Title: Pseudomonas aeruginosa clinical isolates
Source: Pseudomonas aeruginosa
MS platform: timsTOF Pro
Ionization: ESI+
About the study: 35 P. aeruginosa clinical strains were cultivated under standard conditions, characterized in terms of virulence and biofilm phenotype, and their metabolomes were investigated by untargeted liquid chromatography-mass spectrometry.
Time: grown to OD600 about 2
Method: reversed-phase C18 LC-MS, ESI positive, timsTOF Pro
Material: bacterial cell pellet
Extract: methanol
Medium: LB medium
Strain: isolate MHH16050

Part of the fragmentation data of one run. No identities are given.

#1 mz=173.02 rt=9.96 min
173.02: 100
172.99: 2
171.01: 3
145.14: 3
144.14: 16
131.22: 5
121.32: 5
117.32: 16
116.34: 7
91.53: 11
91.46: 4
84.51: 7
83.53: 2
78.64: 3
77.64: 4
76.63: 7

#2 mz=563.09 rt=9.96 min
512.68: 7
504.55: 6
455.84: 7
455.33: 22
441.16: 8
431.51: 6
391.63: 6
356.33: 6
342.22: 7
268.92: 6
252.86: 6
243.87: 8
242.87: 6
234.89: 6
228.91: 7
225.87: 6
202.89: 8
196.95: 9
183.02: 8
180.00: 9
140.17: 6
136.20: 6
130.22: 7
129.28: 11
122.28: 7
120.32: 8
116.34: 10
115.37: 10
110.39: 6
102.44: 12
86.62: 78
84.62: 14
84.58: 7
72.73: 24
71.72: 8
70.73: 100

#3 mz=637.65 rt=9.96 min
597.76: 5
587.41: 5
581.62: 6
545.74: 5
505.46: 5
454.32: 15
420.82: 5
340.18: 10
305.01: 5
277.85: 5
264.92: 6
243.87: 10
228.87: 10
225.87: 14
216.90: 6
213.90: 20
212.90: 65
212.86: 5
199.95: 5
197.94: 6
196.95: 8
180.98: 8
173.04: 6
170.07: 7
169.07: 7
153.16: 5
136.20: 8
120.32: 9
116.34: 23
102.44: 6
101.46: 6
86.62: 10
84.58: 7
72.73: 25
71.72: 5
70.73: 100

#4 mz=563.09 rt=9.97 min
558.47: 5
556.41: 5
545.15: 6
513.20: 10
455.33: 7
441.18: 5
412.82: 5
383.04: 6
341.19: 6
333.16: 5
294.01: 5
243.88: 5
228.91: 14
227.88: 6
226.87: 5
225.87: 16
206.94: 5
197.94: 11
183.02: 5
180.96: 7
178.02: 5
174.00: 9
155.09: 6
153.12: 8
132.24: 6
129.28: 21
121.32: 6
120.32: 10
116.34: 11
115.37: 14
110.39: 17
86.62: 46
84.62: 19
72.72: 27
71.72: 8
70.73: 100

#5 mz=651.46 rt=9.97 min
627.13: 8
599.78: 7
582.44: 11
564.06: 6
563.03: 18
533.53: 7
490.80: 7
368.41: 6
345.25: 7
325.12: 6
244.86: 16
243.87: 10
229.91: 7
228.91: 9
216.90: 7
215.91: 7
212.94: 7
210.93: 15
200.90: 6
199.95: 10
197.94: 16
196.95: 9
194.94: 8
185.03: 21
183.02: 8
179.96: 22
173.04: 7
169.07: 8
120.32: 6
118.34: 6
116.34: 17
115.37: 11
110.39: 8
86.62: 27
72.73: 16
70.73: 100

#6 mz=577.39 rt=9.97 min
577.39: 100
501.29: 5
486.72: 4
474.62: 4
463.47: 6
462.45: 12
430.08: 4
318.05: 4
285.97: 4
250.88: 11
243.87: 6
228.91: 16
228.87: 4
227.89: 5
215.88: 4
214.91: 5
210.93: 7
208.92: 4
198.96: 4
197.95: 4
194.90: 5
186.96: 4
184.02: 5
183.02: 4
169.07: 7
136.20: 5
125.28: 6
120.32: 11
116.35: 7
110.39: 12
86.62: 22
84.62: 6
84.58: 15
72.73: 18
70.73: 62
56.83: 5

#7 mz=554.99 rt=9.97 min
554.99: 16
440.19: 3
342.27: 3
324.16: 7
229.91: 12
228.91: 100
211.93: 5
210.93: 50
184.02: 3
183.02: 18
98.48: 3
86.62: 25
70.73: 45

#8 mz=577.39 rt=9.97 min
577.39: 100
577.25: 5
547.24: 5
513.52: 4
474.62: 6
462.45: 9
456.39: 5
315.98: 4
303.06: 4
246.89: 6
228.91: 12
226.85: 4
225.88: 4
214.91: 13
194.94: 4
183.02: 7
169.07: 8
151.05: 5
149.11: 5
147.14: 4
143.64: 4
138.17: 4
125.28: 5
120.32: 8
116.34: 6
115.37: 6
114.34: 5
112.35: 4
108.38: 4
102.44: 4
86.62: 17
85.56: 4
84.62: 4
84.59: 6
72.73: 10
70.73: 60

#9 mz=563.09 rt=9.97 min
563.09: 8
552.31: 10
548.83: 8
513.21: 11
498.47: 10
469.51: 7
457.85: 7
456.35: 9
455.84: 12
455.33: 19
441.67: 8
441.16: 18
360.35: 12
326.15: 12
242.88: 12
229.86: 11
225.87: 19
216.90: 10
204.90: 7
198.92: 7
183.02: 12
169.07: 9
141.20: 7
129.28: 39
122.25: 7
116.34: 16
115.36: 8
112.38: 7
110.39: 11
102.44: 8
98.48: 7
86.62: 93
84.58: 8
72.73: 17
71.72: 15
70.73: 100

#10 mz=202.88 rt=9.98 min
202.88: 23
185.94: 10
185.92: 3
184.93: 100
183.93: 4
182.94: 6
176.58: 3
168.00: 5
167.01: 4
158.05: 4
157.07: 6
156.07: 7
147.11: 5
142.14: 6
130.23: 4
130.21: 6
129.22: 4
128.23: 4
121.28: 5
120.29: 6
117.24: 5
116.32: 4
105.39: 7
104.42: 5
103.43: 5
84.62: 6
82.59: 15
77.64: 16
65.75: 8
45.90: 6

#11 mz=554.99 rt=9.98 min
554.99: 13
342.27: 3
325.17: 2
324.16: 9
229.91: 10
228.91: 100
211.93: 4
210.93: 52
183.02: 16
98.48: 3
86.62: 24
70.73: 36

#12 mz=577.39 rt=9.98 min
577.39: 100
485.29: 3
474.61: 3
462.45: 16
458.85: 3
423.90: 4
389.09: 3
364.39: 5
361.31: 3
345.69: 4
345.23: 3
318.12: 3
250.88: 7
229.91: 3
229.87: 3
228.91: 10
218.92: 4
214.91: 4
202.91: 6
169.07: 6
154.11: 3
138.24: 3
136.20: 4
121.33: 3
120.32: 18
116.34: 10
110.39: 4
95.50: 4
91.53: 3
87.57: 3
86.62: 16
84.62: 7
84.59: 4
74.65: 3
72.73: 6
70.73: 55

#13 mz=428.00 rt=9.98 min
427.99: 10
397.70: 6
360.34: 4
319.85: 4
314.04: 6
299.01: 6
298.00: 19
296.02: 5
281.94: 13
279.94: 7
241.86: 6
225.90: 5
224.90: 6
210.92: 4
196.95: 4
180.98: 4
171.04: 6
169.01: 12
168.01: 13
158.07: 7
155.07: 4
153.12: 8
146.12: 4
134.17: 4
131.23: 12
130.23: 100
126.23: 4
118.34: 7
116.33: 4
115.33: 4
86.62: 33
72.73: 28
70.73: 49
69.74: 4
67.74: 7
57.83: 6

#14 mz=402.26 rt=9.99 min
391.55: 3
376.47: 6
364.41: 4
357.29: 3
286.94: 3
260.88: 5
251.90: 4
250.90: 6
243.90: 3
238.33: 4
235.88: 2
233.87: 5
228.91: 11
223.92: 6
210.92: 7
209.79: 2
194.88: 3
183.02: 6
178.02: 3
172.96: 3
166.55: 3
166.01: 2
155.07: 2
152.17: 3
133.23: 7
116.34: 4
111.39: 5
110.39: 23
95.49: 5
94.51: 4
89.56: 4
86.62: 16
83.61: 5
72.72: 3
70.73: 100
58.83: 3

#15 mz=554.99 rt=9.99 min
554.99: 11
342.27: 2
324.16: 9
229.91: 11
228.91: 100
211.93: 5
210.93: 46
183.02: 17
98.48: 2
86.62: 19
70.73: 31

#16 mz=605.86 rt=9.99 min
505.04: 3
460.36: 3
360.34: 9
340.15: 12
262.89: 3
245.87: 3
244.87: 19
243.87: 3
228.91: 4
217.91: 5
216.90: 38
198.92: 3
198.90: 3
185.95: 2
183.02: 2
181.87: 2
169.07: 3
167.02: 8
147.13: 2
120.32: 6
117.34: 4
116.34: 38
110.39: 2
109.37: 4
104.42: 3
87.61: 3
86.62: 10
84.58: 6
72.73: 4
71.72: 4
70.73: 100
56.83: 3

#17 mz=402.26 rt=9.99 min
376.47: 9
265.83: 3
260.88: 4
256.86: 5
251.90: 5
250.89: 20
229.91: 5
228.90: 8
223.88: 4
222.91: 6
222.88: 4
193.95: 3
188.86: 3
179.03: 3
178.02: 11
167.02: 4
166.01: 7
162.03: 4
146.16: 4
141.16: 3
136.18: 4
133.23: 9
110.39: 49
101.39: 3
98.49: 3
95.51: 5
93.50: 5
89.55: 11
87.61: 5
86.62: 26
83.61: 3
81.61: 4
72.73: 8
71.72: 6
70.73: 100
69.72: 7

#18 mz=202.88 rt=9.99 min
202.91: 10
202.88: 38
185.93: 32
184.93: 100
183.93: 7
176.96: 7
174.96: 9
167.00: 9
163.07: 8
162.94: 9
160.88: 7
159.05: 15
155.07: 11
144.12: 10
142.14: 5
133.22: 9
130.23: 25
130.21: 11
126.24: 11
115.34: 8
115.32: 6
106.42: 11
105.41: 4
102.42: 11
91.53: 5
90.52: 15
86.62: 7
77.64: 14
76.64: 6

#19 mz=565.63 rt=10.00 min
558.00: 7
513.20: 4
456.36: 5
455.84: 5
406.25: 5
405.74: 9
391.61: 6
345.23: 3
344.22: 18
341.22: 3
340.71: 6
326.11: 3
291.97: 5
244.85: 5
228.91: 8
226.86: 13
216.90: 14
198.96: 23
198.92: 6
172.07: 4
171.07: 32
167.06: 9
147.13: 3
122.31: 3
120.32: 20
118.34: 37
116.34: 6
102.44: 5
101.46: 4
98.48: 5
86.62: 8
84.58: 9
73.72: 5
72.73: 55
71.72: 6
70.73: 100

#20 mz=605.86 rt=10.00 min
489.76: 2
488.74: 4
460.36: 3
360.34: 7
341.16: 3
340.15: 15
262.89: 6
245.88: 5
244.87: 23
228.90: 6
217.91: 8
216.90: 42
214.86: 3
169.07: 2
167.02: 11
155.09: 2
136.20: 3
130.25: 2
122.29: 2
121.32: 2
120.32: 10
116.34: 39
104.42: 4
98.48: 2
86.62: 7
84.62: 2
84.58: 3
71.72: 6
70.73: 100
61.75: 4
56.83: 3

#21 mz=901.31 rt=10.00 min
901.31: 14
899.25: 3
885.70: 3
798.92: 3
763.75: 4
666.28: 5
632.53: 9
631.50: 26
399.68: 3
384.57: 15
383.56: 61
371.44: 3
360.34: 4
285.97: 3
262.89: 6
248.84: 3
244.87: 13
234.89: 7
228.91: 37
216.90: 9
196.94: 4
183.02: 5
155.09: 16
137.20: 7
136.20: 44
127.28: 17
120.32: 16
116.34: 4
115.37: 5
110.39: 5
102.44: 3
98.48: 3
86.62: 5
72.72: 23
70.73: 100
69.74: 4

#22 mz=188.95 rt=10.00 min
188.95: 100
172.01: 8
171.02: 61
170.00: 6
169.01: 8
167.97: 4
159.05: 6
154.08: 5
144.16: 4
137.15: 4
132.12: 3
130.23: 6
129.22: 6
121.31: 8
119.31: 8
118.31: 9
116.32: 10
115.33: 12
106.42: 11
104.35: 8
103.43: 6
91.53: 43
90.53: 8
89.54: 9
86.62: 8
77.64: 7
75.64: 7

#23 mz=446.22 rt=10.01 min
399.67: 3
383.56: 7
337.22: 2
285.97: 5
262.89: 5
244.87: 9
242.88: 2
235.89: 2
234.89: 14
229.91: 3
228.91: 18
217.90: 3
216.90: 11
210.93: 2
183.02: 3
156.09: 3
155.09: 6
148.12: 2
138.20: 2
137.20: 4
136.20: 37
132.26: 3
127.28: 4
120.32: 8
119.30: 4
116.34: 2
110.39: 4
91.53: 9
86.62: 6
73.72: 3
72.73: 32
71.72: 5
70.73: 100

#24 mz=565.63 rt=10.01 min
473.62: 3
456.36: 5
405.74: 10
391.61: 5
344.22: 29
342.21: 5
341.21: 4
340.71: 7
326.11: 5
292.48: 6
291.97: 7
246.87: 4
244.87: 7
228.87: 8
227.86: 5
226.86: 36
217.90: 3
216.90: 15
199.96: 5
198.96: 52
198.92: 25
194.94: 5
172.07: 6
171.07: 64
167.06: 7
126.25: 11
120.32: 20
119.34: 4
118.34: 56
101.46: 9
98.48: 7
86.62: 10
84.58: 16
72.73: 75
71.72: 5
70.73: 100

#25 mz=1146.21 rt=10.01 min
1146.21: 39
941.77: 8
940.73: 29
939.69: 47
790.73: 19
789.70: 28
586.53: 7
577.39: 5
456.36: 7
428.03: 9
358.35: 11
342.21: 19
260.91: 5
245.87: 9
244.87: 42
232.91: 6
228.87: 9
217.91: 9
216.90: 81
208.88: 7
198.92: 11
194.94: 18
180.98: 8
171.07: 11
167.06: 13
131.28: 7
126.25: 36
121.32: 7
120.32: 73
101.46: 5
98.48: 20
86.62: 9
84.58: 8
72.72: 19
71.72: 8
70.73: 100

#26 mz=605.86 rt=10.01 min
460.35: 4
360.34: 9
341.16: 2
340.15: 12
262.89: 5
245.87: 4
244.87: 15
217.90: 5
216.90: 32
167.02: 7
120.32: 10
116.34: 15
104.42: 4
84.58: 3
71.72: 5
70.73: 100
61.75: 3

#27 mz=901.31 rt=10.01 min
901.31: 15
799.96: 3
798.93: 3
666.27: 4
633.55: 4
632.52: 15
631.50: 36
533.54: 2
532.52: 3
509.10: 3
399.68: 5
384.57: 11
383.56: 57
360.34: 3
301.99: 2
285.97: 5
268.90: 2
262.89: 6
244.87: 6
234.89: 5
228.91: 28
217.91: 3
216.90: 8
183.02: 2
155.09: 17
137.20: 6
136.20: 34
127.28: 20
120.32: 10
119.30: 2
101.46: 2
72.73: 10
71.72: 3
70.73: 100

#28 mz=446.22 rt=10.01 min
399.67: 3
383.56: 7
285.97: 6
262.89: 4
245.87: 4
244.87: 5
234.89: 10
229.91: 2
228.91: 17
216.90: 7
183.02: 3
155.09: 8
137.20: 4
136.20: 46
127.28: 6
120.32: 9
119.30: 3
91.53: 5
86.62: 6
73.72: 4
72.73: 37
71.72: 8
70.73: 100
60.79: 2
55.85: 3

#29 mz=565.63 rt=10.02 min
456.36: 6
405.74: 5
392.12: 4
391.61: 4
345.23: 7
344.22: 41
342.21: 9
340.71: 5
326.11: 5
292.48: 5
291.97: 10
246.87: 7
244.87: 10
228.87: 7
227.86: 4
226.86: 49
217.91: 4
216.90: 19
199.96: 6
199.92: 4
198.96: 59
198.92: 35
194.94: 12
172.07: 6
171.07: 77
167.06: 7
126.25: 14
120.32: 27
119.34: 4
118.34: 60
101.46: 9
98.48: 7
86.62: 9
84.58: 16
72.73: 71
70.73: 100

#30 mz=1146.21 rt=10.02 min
1146.21: 39
941.77: 7
940.73: 27
939.69: 45
790.73: 12
789.70: 32
586.54: 8
456.36: 10
428.03: 6
358.35: 7
344.22: 5
342.21: 16
314.07: 5
245.87: 8
244.87: 39
232.91: 10
228.87: 5
217.90: 9
216.90: 66
208.88: 7
207.90: 7
198.96: 5
198.92: 9
194.94: 24
180.98: 7
171.07: 9
167.06: 14
131.28: 5
126.25: 32
121.32: 6
120.32: 67
102.44: 5
98.48: 20
86.62: 8
72.73: 14
70.73: 100

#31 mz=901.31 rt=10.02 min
901.31: 13
798.93: 3
666.28: 3
633.55: 2
632.52: 15
631.50: 31
509.10: 3
399.68: 4
384.57: 9
383.56: 52
360.34: 5
337.22: 2
285.97: 6
262.89: 6
244.87: 8
234.89: 8
229.91: 3
228.91: 30
216.90: 12
156.09: 2
155.09: 22
137.20: 3
136.20: 44
127.28: 26
120.32: 10
119.30: 2
86.62: 3
72.72: 15
71.72: 5
70.73: 100

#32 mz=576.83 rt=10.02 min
528.42: 3
481.70: 5
477.63: 3
477.12: 23
476.61: 50
476.10: 100
474.61: 2
450.27: 3
427.47: 6
426.97: 8
425.95: 3
364.40: 3
250.88: 5
247.84: 2
228.91: 3
216.90: 4
199.96: 2
198.96: 13
171.07: 23
169.07: 2
120.32: 8
116.34: 2
110.39: 2
86.62: 3
73.72: 2
72.73: 27
70.73: 52

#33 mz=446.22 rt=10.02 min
399.67: 3
383.56: 4
285.97: 7
262.89: 3
245.88: 3
244.87: 11
234.89: 10
228.91: 22
217.91: 2
216.90: 12
155.09: 11
137.20: 6
136.20: 42
127.28: 4
120.32: 8
119.30: 3
91.53: 4
86.62: 5
72.73: 26
70.73: 100

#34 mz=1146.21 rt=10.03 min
1146.20: 42
941.77: 8
940.73: 35
939.69: 73
790.73: 22
789.70: 51
586.53: 12
456.36: 11
428.03: 11
358.35: 6
344.22: 6
343.22: 8
342.21: 32
330.18: 5
245.87: 9
244.87: 62
232.91: 11
228.87: 8
226.86: 8
217.91: 13
216.90: 94
208.88: 12
198.96: 5
198.92: 11
194.94: 37
182.98: 7
180.98: 13
171.07: 16
167.06: 28
126.25: 40
121.32: 9
120.32: 100
98.48: 15
86.62: 9
72.73: 11
70.73: 94

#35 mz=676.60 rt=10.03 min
476.65: 3
475.63: 21
474.61: 93
376.49: 7
360.34: 3
278.94: 4
244.87: 2
216.90: 5
198.96: 6
194.94: 4
171.07: 4
167.06: 2
126.25: 5
121.32: 3
120.32: 35
98.48: 9
86.62: 3
72.73: 21
71.72: 2
70.73: 100

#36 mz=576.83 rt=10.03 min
510.10: 3
481.69: 4
477.63: 5
477.12: 14
476.61: 60
476.10: 100
427.47: 4
426.97: 9
425.95: 5
344.22: 2
244.87: 2
216.90: 3
199.96: 3
198.96: 14
196.95: 2
194.94: 2
172.07: 3
171.07: 22
167.06: 2
126.25: 2
120.32: 3
118.34: 3
98.48: 2
86.62: 4
72.73: 34
71.72: 2
70.73: 41

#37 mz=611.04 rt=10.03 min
597.78: 4
597.76: 5
595.74: 5
480.20: 5
437.10: 4
388.08: 4
365.40: 9
337.22: 12
316.09: 4
251.88: 4
245.87: 5
243.87: 4
231.86: 7
230.87: 9
229.86: 97
228.91: 11
216.90: 11
213.87: 5
212.94: 17
212.87: 7
186.03: 4
185.03: 6
183.02: 11
171.00: 3
155.09: 30
136.20: 31
133.21: 7
127.28: 12
120.32: 12
116.34: 4
110.39: 5
86.62: 22
84.62: 3
72.73: 9
71.72: 11
70.73: 100

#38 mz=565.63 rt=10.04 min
456.36: 3
405.74: 5
345.23: 7
344.22: 35
342.21: 6
340.71: 4
326.11: 7
292.47: 4
291.97: 10
246.87: 5
244.87: 7
228.87: 9
227.86: 6
226.86: 44
217.90: 3
216.90: 19
199.96: 6
198.96: 51
198.92: 31
194.94: 10
182.98: 4
172.07: 7
171.07: 70
167.06: 6
126.25: 10
120.32: 26
119.34: 3
118.34: 53
101.46: 6
98.48: 6
86.62: 7
84.58: 13
73.72: 4
72.73: 65
71.72: 4
70.73: 100

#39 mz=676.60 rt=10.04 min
476.65: 5
475.63: 34
474.61: 98
376.49: 10
360.34: 3
342.21: 4
278.95: 4
244.87: 6
216.90: 6
198.96: 11
194.94: 5
171.07: 9
126.25: 7
121.32: 3
120.32: 32
98.48: 14
86.62: 2
72.73: 21
71.72: 4
70.73: 100

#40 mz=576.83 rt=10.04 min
510.10: 3
482.71: 2
481.70: 3
477.63: 3
477.12: 22
476.61: 61
476.10: 100
427.47: 4
426.97: 9
426.46: 2
425.95: 4
383.53: 3
379.49: 2
352.29: 2
344.22: 2
336.16: 2
226.86: 3
216.90: 5
199.96: 3
198.96: 15
196.95: 2
172.07: 4
171.07: 32
126.25: 3
120.32: 4
86.62: 2
72.73: 32
71.72: 5
70.73: 43
